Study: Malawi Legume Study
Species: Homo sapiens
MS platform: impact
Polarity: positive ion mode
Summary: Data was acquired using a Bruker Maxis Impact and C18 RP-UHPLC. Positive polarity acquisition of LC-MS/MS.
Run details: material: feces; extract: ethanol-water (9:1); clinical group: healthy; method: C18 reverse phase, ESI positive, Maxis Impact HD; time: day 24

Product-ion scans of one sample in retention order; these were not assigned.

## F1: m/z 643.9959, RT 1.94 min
256.9449(400)
284.8693(385)
300.9486(357)
319.9796(542)
327.9635(414)
408.1488(385)
475.8417(414)
484.9471(385)
494.8980(443)
496.1794(471)
524.6188(414)
524.9186(385)
546.9736(343)
576.5898(514)
578.8137(357)
578.8599(585)
622.0359(357)
641.0020(999)

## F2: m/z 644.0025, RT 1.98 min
222.0936(685)
266.8800(999)
319.2242(771)
348.6994(885)
356.8746(799)
359.2506(685)
424.9716(685)
453.9176(971)
513.9279(685)
515.5281(828)
525.6893(942)
558.8550(771)
562.7455(771)
570.9981(914)
572.9265(771)
579.1141(714)
622.0152(942)
641.0121(857)

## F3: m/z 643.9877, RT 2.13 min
306.0342(724)
318.9401(824)
324.1128(699)
370.3778(600)
403.8712(600)
421.9484(999)
433.1649(799)
443.0331(724)
456.1763(749)
476.9718(575)
480.4436(625)
491.3978(575)
492.8634(600)
522.5207(625)
568.4977(949)
579.6188(724)
641.0030(625)
641.4928(974)

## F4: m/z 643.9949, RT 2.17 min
247.0256(386)
409.0536(386)
412.0188(403)
424.8236(684)
430.7733(596)
480.8653(596)
515.9006(403)
541.9056(526)
547.3057(508)
571.8126(421)
578.7476(438)
591.3117(403)
599.9631(648)
602.0303(999)
623.0325(666)
637.9798(561)
640.9954(719)
642.1830(456)

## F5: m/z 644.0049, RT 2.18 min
149.0600(74)
342.0039(86)
356.2123(63)
430.6963(63)
449.4478(79)
451.9243(68)
498.4538(76)
513.6516(74)
518.6730(63)
529.0485(94)
531.4446(89)
542.9538(68)
544.9833(68)
548.5748(74)
562.8199(63)
566.8835(84)
572.4190(89)
644.0098(999)

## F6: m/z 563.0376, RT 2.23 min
156.0086(80)
214.0211(27)
271.0324(110)
293.0138(999)
294.0164(120)
295.0124(94)
308.9547(53)
311.0232(91)
327.0002(69)
329.0072(33)
363.0123(71)
376.4425(39)
396.9384(41)
418.9693(40)
516.9807(29)
521.8198(28)
523.9224(29)
549.4670(28)

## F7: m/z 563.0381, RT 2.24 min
76.9210(47)
156.0130(132)
231.9978(51)
243.8409(38)
250.0088(47)
263.1557(38)
271.0353(60)
272.0339(50)
292.9510(73)
293.0137(999)
293.1048(38)
294.0173(129)
295.0113(126)
363.0032(94)
423.9987(50)
455.4313(45)
493.1852(40)
546.4662(47)

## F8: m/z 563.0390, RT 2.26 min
136.8569(39)
157.0132(61)
173.1411(40)
271.0309(115)
272.0013(46)
286.0015(41)
293.0135(999)
294.0119(185)
294.9833(72)
295.0151(65)
311.0283(76)
312.0226(36)
363.0132(46)
365.0092(42)
388.9760(39)
475.5718(40)
478.1289(40)
528.1183(42)

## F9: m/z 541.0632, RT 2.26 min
124.0226(57)
156.0109(301)
157.0103(50)
223.9718(48)
271.0308(999)
272.0334(132)
272.9615(54)
273.0321(62)
313.9195(47)
363.9838(50)
370.9377(47)
390.9292(47)
418.8679(55)
441.2331(57)
463.5150(55)
480.9266(62)
484.9100(54)
529.8583(61)

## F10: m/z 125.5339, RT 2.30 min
84.9595(999)
96.9970(77)
102.9690(310)
109.0285(65)
120.9810(112)
122.0389(56)
123.0208(40)

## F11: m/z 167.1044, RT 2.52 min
84.9370(70)
84.9578(999)
102.9707(290)
120.9795(211)
125.9850(235)
131.0042(64)
138.0031(81)
138.9700(84)
141.0511(72)
143.9706(64)
143.9947(206)
144.9965(61)
145.0186(55)
145.0762(84)
152.9626(93)
162.0069(269)

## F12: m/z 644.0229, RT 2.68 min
287.8369(769)
287.9781(640)
288.9962(717)
307.0594(666)
322.8159(819)
323.1826(691)
343.0843(999)
364.9691(974)
367.9331(666)
421.8627(640)
450.1984(691)
479.9820(666)
490.8274(743)
499.0049(717)
510.8967(871)
532.9991(666)
575.3192(717)
578.0010(999)

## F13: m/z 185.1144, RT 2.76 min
84.9538(148)
102.9607(81)
117.9787(246)
118.0629(98)
133.9799(94)
141.9543(77)
144.9944(81)
155.9614(84)
159.9689(104)
161.9746(77)
173.0202(98)
174.0644(101)
174.9831(209)
179.9602(77)
180.9973(81)
181.1281(84)
181.9457(138)
185.1135(999)

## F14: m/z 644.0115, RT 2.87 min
252.8867(57)
260.0046(75)
322.0511(62)
367.0168(59)
380.9846(57)
397.8439(67)
431.8727(62)
452.9583(85)
456.5347(113)
462.0813(75)
478.9445(72)
495.2428(62)
497.6745(67)
513.1998(67)
525.6864(59)
534.5770(93)
598.8382(95)
644.0096(999)

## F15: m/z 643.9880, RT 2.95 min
203.0579(555)
212.9122(518)
317.0156(518)
318.9028(944)
324.9040(592)
339.9271(574)
386.9981(592)
422.3489(500)
464.1988(999)
528.8894(481)
542.9118(814)
580.4866(481)
586.1942(481)
597.9276(537)
602.0157(629)
602.1519(814)
603.0178(666)
622.0323(500)

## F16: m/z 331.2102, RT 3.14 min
115.0564(60)
143.0727(68)
149.0614(106)
173.0158(73)
187.1077(55)
195.0995(65)
200.1404(58)
220.0100(53)
230.0107(63)
250.9367(65)
286.1506(60)
289.1140(65)
293.3105(75)
294.7156(83)
314.9303(63)
328.8131(63)
329.1911(189)
331.2106(999)

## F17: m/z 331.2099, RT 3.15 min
105.0334(74)
149.0585(280)
215.9009(74)
222.9456(71)
231.0497(74)
258.9380(97)
264.9372(85)
270.9054(85)
300.0984(103)
311.1334(88)
312.9609(127)
315.1612(88)
324.1230(97)
324.9543(77)
329.1744(141)
329.1885(209)
329.2518(88)
331.2094(999)

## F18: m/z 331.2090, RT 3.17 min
81.0691(101)
85.0281(123)
120.9826(84)
134.0755(165)
149.0584(91)
155.0705(88)
190.9610(101)
209.0153(78)
219.9438(97)
258.9806(88)
263.0419(81)
264.8702(81)
273.1693(110)
283.9292(84)
287.9998(91)
305.2333(97)
329.1955(152)
331.2096(999)

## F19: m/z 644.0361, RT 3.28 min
317.0299(767)
337.1123(446)
409.0579(553)
418.0382(660)
476.7437(642)
482.8889(446)
509.2758(428)
513.1573(803)
519.0841(428)
523.3296(571)
531.0878(571)
537.6191(553)
549.0024(517)
564.9612(482)
614.3055(446)
622.0268(999)
641.0129(624)
641.5016(678)

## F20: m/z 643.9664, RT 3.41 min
201.0374(948)
255.0430(768)
284.8801(768)
298.1137(922)
303.1801(666)
340.9245(871)
369.0930(768)
432.9348(717)
450.8592(743)
491.8409(768)
494.8260(743)
522.6319(717)
540.9645(768)
566.7519(768)
567.5069(794)
598.4002(743)
602.0126(717)
640.9919(999)

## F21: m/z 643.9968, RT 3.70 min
211.1011(878)
254.9610(755)
266.9542(634)
312.8616(707)
319.9141(999)
388.8889(634)
395.9125(683)
421.8963(658)
426.8128(658)
431.7680(853)
434.8182(634)
488.4638(634)
520.8013(829)
539.1479(829)
554.9338(780)
569.4438(731)
615.3745(804)
616.3107(755)

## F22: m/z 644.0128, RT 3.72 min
274.9690(72)
324.9174(77)
417.0956(94)
422.4664(111)
422.9033(75)
425.9708(75)
466.9716(105)
469.3368(75)
498.7356(94)
506.7936(75)
521.3941(138)
528.2911(102)
529.6891(94)
535.8558(97)
568.0998(77)
596.0997(77)
600.0321(80)
644.0088(999)

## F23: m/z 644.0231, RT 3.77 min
296.9248(118)
324.9742(84)
332.9006(73)
348.3671(106)
359.0008(73)
394.1333(73)
396.9307(78)
453.9026(70)
461.4261(101)
499.8948(73)
539.0461(106)
552.3118(76)
553.7675(76)
566.4352(95)
589.8053(73)
613.1276(104)
622.0325(87)
644.0158(999)

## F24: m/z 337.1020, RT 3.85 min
106.8442(78)
136.0789(53)
145.0106(39)
149.0084(90)
201.0198(44)
208.9328(55)
221.9731(51)
224.9995(69)
262.9770(92)
268.9447(55)
269.0421(46)
277.1228(51)
307.8880(51)
312.8863(60)
313.1022(46)
320.9921(46)
327.9048(42)
337.1050(999)

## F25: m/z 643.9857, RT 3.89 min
149.0612(508)
184.9952(508)
231.0447(579)
238.9956(684)
265.9800(491)
285.9334(473)
303.9209(614)
345.9523(596)
394.7951(561)
399.9135(543)
401.1942(491)
414.9865(508)
433.3401(526)
531.0271(596)
579.4451(999)
584.2904(666)
591.9742(561)
641.0085(649)

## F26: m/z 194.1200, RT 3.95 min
74.9315(55)
111.9348(66)
135.0446(173)
135.0726(110)
149.1327(47)
170.9637(49)
194.1199(999)

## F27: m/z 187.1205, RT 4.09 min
116.9628(96)
119.9751(60)
124.0382(72)
125.9692(54)
131.9738(48)
132.9308(84)
141.0939(63)
145.1011(96)
163.0073(57)
163.1115(96)
173.1192(72)
178.9900(90)
181.0079(48)
181.1263(63)
181.9361(69)
187.1195(999)

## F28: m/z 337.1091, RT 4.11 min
134.0117(462)
135.9342(373)
149.0644(402)
160.0073(313)
168.0170(328)
190.0033(328)
223.1299(358)
227.9703(447)
228.8574(328)
246.9200(358)
251.0011(373)
284.1031(492)
291.1782(462)
297.1747(447)
304.9138(820)
320.1597(507)
331.2112(999)
332.8881(387)

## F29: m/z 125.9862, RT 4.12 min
84.9588(999)
102.9696(97)
108.0527(53)
112.9468(44)

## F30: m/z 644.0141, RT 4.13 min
351.0087(87)
382.0462(94)
397.1108(87)
467.3166(91)
497.4715(100)
522.1414(100)
523.4717(106)
530.1368(94)
536.0287(100)
540.3989(94)
550.0329(87)
562.9459(100)
575.4360(109)
576.1971(115)
596.9545(91)
625.2784(106)
641.5107(97)
644.0112(999)

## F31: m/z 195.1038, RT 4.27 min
135.0411(696)
139.0409(202)
151.0829(363)
154.9668(212)
171.9562(232)
192.0696(272)
195.1019(999)

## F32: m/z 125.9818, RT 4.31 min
84.9589(999)
102.9696(253)
103.9476(68)
120.9795(60)

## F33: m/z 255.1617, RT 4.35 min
105.0647(112)
127.0752(80)
137.0877(102)
137.0998(106)
151.1136(99)
154.0953(170)
167.1463(106)
195.1008(112)
195.1372(999)
201.9531(109)
213.0049(138)
227.9910(90)
231.0419(80)
234.9952(86)
239.1629(102)
240.2626(80)
250.9429(77)
255.1607(455)

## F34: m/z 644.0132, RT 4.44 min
137.0037(87)
373.8163(84)
405.2453(104)
405.7885(90)
420.1072(87)
442.9339(84)
523.0980(104)
527.8052(90)
533.0741(87)
538.0609(113)
543.4749(87)
558.9868(101)
563.8987(84)
589.8879(110)
592.2216(93)
601.8590(104)
605.5049(101)
644.0065(999)

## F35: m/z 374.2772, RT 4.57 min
131.0818(89)
133.0972(102)
157.0983(84)
159.1164(124)
167.1082(78)
173.1336(82)
197.1338(67)
213.1660(135)
239.1802(67)
273.1806(89)
314.2202(77)
331.2324(100)
337.2630(139)
355.1978(80)
355.2650(999)
356.2683(425)
357.2700(97)
374.2740(115)

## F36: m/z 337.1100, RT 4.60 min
85.0265(69)
187.0628(97)
202.7582(84)
208.1049(100)
219.9535(53)
226.9050(62)
240.9786(56)
274.9622(59)
286.0130(91)
292.9655(72)
303.2750(103)
306.9705(69)
317.1681(66)
319.1552(53)
331.2083(62)
332.3199(56)
337.1063(999)

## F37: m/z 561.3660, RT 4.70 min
215.1376(87)
222.0688(97)
234.9943(158)
251.0058(103)
253.0516(100)
265.0423(77)
278.9595(106)
308.3740(97)
355.9165(77)
370.8501(106)
387.2000(81)
445.2762(97)
472.9263(90)
475.2293(110)
500.9282(90)
517.7866(87)
523.4974(116)
561.3618(999)

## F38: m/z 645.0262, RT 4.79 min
77.0029(527)
118.0869(509)
284.9129(600)
333.3954(545)
381.8263(527)
462.9901(509)
481.9662(600)
535.9357(854)
540.2170(908)
541.2269(563)
553.8995(545)
566.9482(690)
601.0048(654)
612.9454(527)
618.9765(472)
620.0009(509)
641.6271(618)
645.0193(999)

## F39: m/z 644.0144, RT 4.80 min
245.1185(81)
256.0940(105)
294.9536(81)
347.8901(125)
353.9835(87)
359.2475(81)
399.0222(96)
431.1491(78)
435.0052(134)
439.4030(99)
514.9923(81)
557.3271(78)
600.9759(81)
601.1077(78)
603.0261(99)
632.2107(165)
640.3182(81)
644.0176(999)

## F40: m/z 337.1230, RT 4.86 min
99.9889(625)
109.0637(650)
158.9289(874)
176.8938(724)
197.1190(699)
200.0395(699)
207.0188(674)
207.9260(999)
214.1250(899)
224.9369(799)
229.0748(625)
261.1413(575)
286.9001(575)
295.9587(724)
297.8080(650)
312.9717(599)
315.9617(625)
335.2144(774)

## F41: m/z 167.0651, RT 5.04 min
84.9585(999)
86.1055(88)
95.0442(120)
102.9686(240)
120.9796(135)
121.8493(58)
124.0862(135)
125.0777(60)
125.9883(418)
138.9973(73)
143.9732(63)
143.9949(313)
145.0074(53)
149.0580(213)
162.0067(270)

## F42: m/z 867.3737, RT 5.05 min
140.9105(23)
156.0661(21)
232.0050(23)
349.2691(21)
437.1885(26)
453.0891(27)
453.1224(92)
453.1696(999)
454.1705(226)
455.1699(178)
456.1908(21)
541.0146(23)
655.0704(28)
658.0074(21)
719.0120(29)
725.5566(23)
802.9008(26)
864.4885(30)

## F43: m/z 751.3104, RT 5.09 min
184.0756(61)
255.9042(61)
437.1943(999)
438.1936(348)
438.2378(70)
442.8130(97)
490.0792(58)
491.0228(67)
506.8288(85)
540.7473(58)
560.9869(67)
582.1249(58)
607.3968(58)
622.0218(88)
669.3035(65)
676.9270(90)
710.0443(58)
724.3818(72)

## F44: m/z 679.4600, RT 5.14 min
86.0974(24)
203.0364(23)
284.2992(21)
292.8577(27)
296.1945(38)
359.1392(29)
370.8648(42)
389.2604(21)
397.0955(31)
407.9164(24)
441.2040(25)
510.6081(25)
632.2020(22)
655.0217(22)
658.3068(22)
665.5644(24)
669.8785(26)
679.4628(999)

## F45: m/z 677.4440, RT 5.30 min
101.0639(116)
150.0579(72)
197.7880(101)
281.0757(92)
287.1106(72)
300.2675(101)
340.1227(98)
371.9248(72)
397.0045(89)
466.3843(128)
471.3794(78)
481.1635(83)
537.4867(83)
554.6105(83)
576.5981(72)
585.4481(137)
594.0276(81)
677.4485(999)

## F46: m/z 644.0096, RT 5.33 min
149.0614(121)
250.9053(82)
317.0740(138)
317.2442(108)
319.8614(92)
337.2065(82)
409.0931(88)
448.9783(88)
494.7520(108)
528.1802(92)
537.5435(88)
557.0786(98)
567.5737(98)
577.9976(95)
591.9523(79)
613.5157(82)
625.9938(164)
644.0082(999)

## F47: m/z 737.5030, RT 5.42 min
140.0629(17)
310.8607(19)
348.1295(16)
385.1671(20)
387.0476(22)
399.0372(21)
423.6828(16)
450.8996(23)
461.0637(15)
487.0597(21)
502.7563(16)
570.8416(15)
619.1243(15)
661.4527(19)
666.7784(16)
675.0296(26)
691.0044(16)
737.5054(999)

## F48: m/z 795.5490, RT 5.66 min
127.0397(56)
184.0706(53)
206.9475(41)
272.9380(41)
318.1671(38)
320.8831(42)
355.2195(77)
449.3926(45)
499.9018(42)
538.5126(85)
703.0416(39)
726.1085(52)
730.0819(50)
734.8821(50)
747.0098(44)
769.0209(39)
779.7004(50)
795.5461(999)

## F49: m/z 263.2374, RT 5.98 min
81.0719(84)
82.0745(74)
83.0862(68)
86.1002(79)
95.0458(105)
95.0842(163)
109.1002(134)
119.0913(152)
123.1160(71)
133.1021(176)
135.1217(92)
151.1480(71)
167.1461(84)
203.1798(97)
233.1395(87)
240.0683(89)
245.2257(139)
263.2402(999)

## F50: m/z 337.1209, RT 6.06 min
79.0525(479)
178.8872(399)
198.9255(539)
215.9752(399)
220.8996(659)
224.8596(380)
250.9320(999)
267.0024(360)
286.9279(799)
295.9554(340)
296.1751(559)
310.9409(559)
330.1694(420)
335.2245(519)

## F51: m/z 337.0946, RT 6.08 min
125.1331(644)
197.1164(999)
207.9511(399)
224.8889(355)
238.8973(355)
295.1968(688)
305.9433(600)
316.9472(799)
320.8611(444)

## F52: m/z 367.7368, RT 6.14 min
139.0814(143)
172.9512(197)
175.1366(118)
184.0688(164)
208.1063(155)
219.0621(147)
228.9723(264)
257.1604(118)
263.2093(155)
275.1583(999)
277.1513(306)
286.1572(474)
288.1537(180)
293.1681(206)
294.6806(139)
297.1646(151)
309.7014(155)
366.1293(143)

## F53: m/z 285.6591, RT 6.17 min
84.9598(500)
104.1089(999)
112.9922(639)
123.1122(460)
124.9995(899)
139.0079(539)
154.9324(659)
165.1577(440)
174.9436(440)
185.0668(480)
243.2870(460)
250.9473(519)
251.1610(420)
263.1125(539)
269.3228(539)
276.1554(799)
276.8040(460)
277.1332(719)

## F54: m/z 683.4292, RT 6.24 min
126.0884(90)
170.0851(93)
184.0766(81)
200.9636(78)
208.0531(78)
260.9420(93)
286.9850(75)
341.2104(78)
387.1388(84)
443.2133(102)
563.0645(102)
588.0488(75)
597.3306(141)
625.6917(75)
638.3957(93)
641.0727(84)
680.5536(84)
683.4289(999)

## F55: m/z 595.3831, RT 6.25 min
104.1050(138)
198.9979(64)
214.1188(61)
294.0853(55)
337.0996(90)
343.1385(72)
380.9292(55)
403.1244(79)
427.2169(55)
510.0070(64)
512.9873(75)
533.2941(75)
547.9566(61)
550.2974(70)
565.0284(86)
573.8384(66)
592.4564(121)
595.3834(999)

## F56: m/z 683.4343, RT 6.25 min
330.9628(80)
344.0061(80)
366.2751(113)
386.3307(66)
403.2141(69)
407.0759(72)
413.0159(66)
491.4997(74)
540.5345(77)
604.4682(63)
618.0253(69)
628.1277(72)
640.2765(66)
642.6246(66)
657.0503(105)
680.4537(69)
680.4929(66)
683.4303(999)

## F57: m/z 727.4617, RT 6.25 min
99.9915(65)
133.0832(102)
147.0898(85)
202.9957(65)
258.8494(71)
298.1688(90)
327.0600(99)
438.2494(76)
549.3794(62)
559.6541(73)
586.0140(68)
608.9815(82)
622.8568(79)
641.3548(119)
642.3640(85)
673.2227(71)
704.1519(71)
727.4671(999)

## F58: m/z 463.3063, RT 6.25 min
139.0284(65)
140.0655(78)
176.9906(43)
199.1550(54)
216.9867(62)
226.1018(49)
246.8247(67)
310.3239(54)
314.0220(65)
329.0859(59)
331.2255(73)
340.9660(54)
344.6576(65)
416.2612(62)
419.1877(57)
426.8659(62)
461.2226(57)
463.3079(999)

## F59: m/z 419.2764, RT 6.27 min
110.9917(54)
115.9635(86)
137.0561(61)
163.0170(68)
197.9866(61)
216.9733(58)
262.8386(61)
292.1370(68)
294.1402(75)
296.0581(72)
303.1718(140)
321.1968(93)
341.7257(61)
347.2004(56)
371.0479(51)
377.8013(77)
413.1981(54)
419.2784(999)

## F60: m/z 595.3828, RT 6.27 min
184.0760(56)
228.9626(58)
249.1656(55)
275.9334(49)
294.9403(41)
312.9092(46)
368.2933(41)
450.3773(42)
486.6528(48)
494.1076(48)
509.2701(39)
523.2877(46)
533.0060(42)
550.5498(55)
575.3994(67)
575.5015(42)
593.4327(48)
595.3821(999)
